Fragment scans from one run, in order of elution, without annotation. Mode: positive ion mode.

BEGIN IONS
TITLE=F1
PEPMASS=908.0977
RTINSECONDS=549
226.9493 3
872.6010 7
873.0925 7
873.3951 4
873.6040 100
874.1068 96
874.6093 56
875.1144 20
876.1138 4
908.0919 4
END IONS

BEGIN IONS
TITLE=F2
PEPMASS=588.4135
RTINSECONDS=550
81.0299 92
117.0911 100
215.1464 67
228.8166 63
247.8264 57
267.1780 56
331.2081 59
447.2961 85
505.3333 74
563.3755 72
END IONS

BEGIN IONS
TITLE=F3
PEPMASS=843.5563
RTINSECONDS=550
87.0442 5
820.5562 8
821.0563 5
821.5598 4
840.6050 2
841.0824 10
841.2294 2
841.5818 24
841.9194 16
843.5579 100
END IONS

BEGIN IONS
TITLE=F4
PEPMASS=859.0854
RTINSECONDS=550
273.1887 6
447.2970 6
563.3732 6
835.5789 10
836.0869 7
836.5801 6
855.6509 6
856.6137 7
857.5829 11
859.0845 100
END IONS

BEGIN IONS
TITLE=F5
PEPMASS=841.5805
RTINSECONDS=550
87.0431 20
226.9474 16
797.5408 14
820.5482 68
821.0548 73
821.5581 39
822.0641 22
837.5503 17
839.5985 15
841.5791 100
END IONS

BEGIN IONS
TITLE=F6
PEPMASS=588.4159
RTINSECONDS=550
81.0297 39
186.1218 74
247.8267 34
331.2231 26
389.2596 30
447.2931 46
503.3178 29
505.3418 51
561.3616 28
563.3748 100
END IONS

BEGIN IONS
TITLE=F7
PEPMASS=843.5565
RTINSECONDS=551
87.0440 3
820.5569 6
821.0541 6
821.5638 4
840.9238 2
841.0823 12
841.2390 3
841.5827 23
841.9152 13
843.5579 100
END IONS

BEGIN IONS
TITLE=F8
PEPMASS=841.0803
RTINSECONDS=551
87.0444 72
158.9650 22
226.9508 51
797.5357 20
798.0452 21
820.5522 100
821.0579 90
821.5580 49
837.5696 23
841.0847 62
END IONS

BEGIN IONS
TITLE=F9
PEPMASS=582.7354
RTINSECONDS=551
81.0295 25
117.0901 31
164.9194 63
175.1309 30
247.8229 28
273.1876 34
447.2951 27
580.0515 100
580.3865 75
580.7171 73
END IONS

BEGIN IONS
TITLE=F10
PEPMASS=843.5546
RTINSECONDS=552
87.0445 3
820.5584 9
821.0485 3
821.5487 2
840.9031 2
841.0825 11
841.2415 3
841.5795 26
841.9150 19
843.5568 100
END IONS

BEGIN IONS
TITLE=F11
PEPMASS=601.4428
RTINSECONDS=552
90.9776 8
158.9649 15
226.9517 31
294.9388 6
317.1710 100
318.1734 24
362.9251 13
365.1413 8
599.4169 17
601.4413 98
END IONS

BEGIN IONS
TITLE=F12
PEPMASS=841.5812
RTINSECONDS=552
87.0443 11
158.9639 15
226.9501 19
792.0331 10
797.5638 15
820.5500 22
821.0572 49
821.5660 32
839.5775 12
841.5842 100
END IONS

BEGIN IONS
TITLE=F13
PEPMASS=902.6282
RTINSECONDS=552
158.9659 13
226.9529 12
588.5508 14
873.6010 81
874.1009 60
874.6112 33
899.5992 12
899.6925 14
900.6770 19
902.6232 100
END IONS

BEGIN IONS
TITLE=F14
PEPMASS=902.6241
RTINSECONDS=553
226.9509 11
587.5530 7
873.6012 42
874.1035 29
874.6055 15
880.2724 9
899.6088 8
899.6838 10
900.6710 9
902.6246 100
END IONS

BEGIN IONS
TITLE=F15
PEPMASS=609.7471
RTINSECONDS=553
430.3076 4
545.4276 4
590.0690 8
590.4001 17
590.6210 4
590.7351 14
591.4158 5
607.4233 4
607.4767 4
609.7475 100
END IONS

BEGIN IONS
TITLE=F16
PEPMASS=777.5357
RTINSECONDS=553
101.0702 6
157.1218 4
158.9624 6
164.9210 4
175.0350 4
226.9513 11
774.6317 5
775.0775 4
775.5069 6
777.5363 100
END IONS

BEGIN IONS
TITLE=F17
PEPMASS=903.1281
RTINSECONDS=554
226.9499 6
873.6058 19
874.1070 19
874.6075 10
880.9566 5
899.6176 6
900.1489 7
900.6555 6
901.6178 18
903.1290 100
END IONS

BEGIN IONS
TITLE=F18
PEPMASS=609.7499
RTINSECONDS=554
117.0919 3
213.1115 3
329.2040 2
467.3047 3
516.3585 3
545.4230 5
590.0718 7
590.4049 9
590.7480 5
609.7481 100
END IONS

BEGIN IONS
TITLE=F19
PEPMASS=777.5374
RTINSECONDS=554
99.0788 3
164.9198 3
200.9542 3
226.9507 3
774.5444 8
775.0597 5
775.4839 3
775.5510 6
775.6451 3
777.5383 100
END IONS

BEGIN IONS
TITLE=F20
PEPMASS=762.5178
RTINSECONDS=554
101.0988 9
117.0879 8
157.1193 9
226.9497 10
525.3535 8
679.4545 10
737.5107 9
760.5330 15
760.8929 8
762.5114 100
END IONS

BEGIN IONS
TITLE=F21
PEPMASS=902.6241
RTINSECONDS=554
226.9485 6
587.5466 3
873.5982 3
874.1020 4
880.6035 2
880.9509 2
899.6555 4
900.1479 7
900.6578 6
902.6234 100
END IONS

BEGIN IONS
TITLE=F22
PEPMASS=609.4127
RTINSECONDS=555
87.0429 2
247.8201 2
267.1766 2
271.1502 2
389.2487 1
456.1920 2
590.0634 2
590.3936 3
590.7386 2
609.4131 100
END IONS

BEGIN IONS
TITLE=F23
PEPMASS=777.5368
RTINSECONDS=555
101.0721 3
158.9602 4
226.9530 7
235.9078 4
293.1917 4
742.1002 3
756.4964 4
775.0604 6
775.5546 5
777.5320 100
END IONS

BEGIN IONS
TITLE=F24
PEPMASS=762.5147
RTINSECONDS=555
101.0701 15
157.1227 8
226.9495 10
430.9151 6
447.2928 8
496.3235 6
739.5107 10
740.0068 8
760.5383 12
762.5143 100
END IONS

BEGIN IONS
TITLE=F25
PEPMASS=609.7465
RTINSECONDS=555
117.0886 1
175.1340 1
247.8389 1
267.1734 1
305.8721 1
389.2519 1
590.0704 1
590.4180 1
607.7711 1
609.7465 100
END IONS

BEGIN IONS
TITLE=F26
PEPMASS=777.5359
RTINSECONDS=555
117.0882 3
158.9635 5
175.1354 3
226.9497 5
773.5453 5
774.4641 2
774.5390 3
775.0657 5
775.5599 5
777.5353 100
END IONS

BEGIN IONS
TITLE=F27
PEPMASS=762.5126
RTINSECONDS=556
101.0703 9
215.1488 8
409.2667 7
447.2937 7
467.3084 9
505.3288 8
612.4291 8
739.5043 8
760.5360 7
762.5113 100
END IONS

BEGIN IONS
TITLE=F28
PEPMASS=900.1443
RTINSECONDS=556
226.9499 44
587.5405 50
679.4611 40
737.5107 33
841.6138 32
880.2850 43
880.6142 47
880.9502 38
897.6212 29
900.1489 100
END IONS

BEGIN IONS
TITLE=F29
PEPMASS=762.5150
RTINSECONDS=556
101.0705 5
117.0868 5
226.9502 8
325.2202 4
447.2911 6
467.3129 4
525.3414 4
739.5037 5
760.0385 7
762.5146 100
END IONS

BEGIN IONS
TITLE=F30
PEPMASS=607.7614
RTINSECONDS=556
81.0322 100
117.0891 43
215.1437 90
247.8295 68
248.1629 43
255.1540 57
438.2784 45
505.3326 72
604.4142 57
605.4067 84
END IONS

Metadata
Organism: Homo sapiens
MS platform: maXis
Preparation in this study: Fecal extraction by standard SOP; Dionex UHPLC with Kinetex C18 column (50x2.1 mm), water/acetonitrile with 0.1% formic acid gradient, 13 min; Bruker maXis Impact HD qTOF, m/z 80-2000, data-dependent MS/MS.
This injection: material: feces
Dataset: Danone fermentation study
Tags: fecal, fermentation, fermented foods
MassIVE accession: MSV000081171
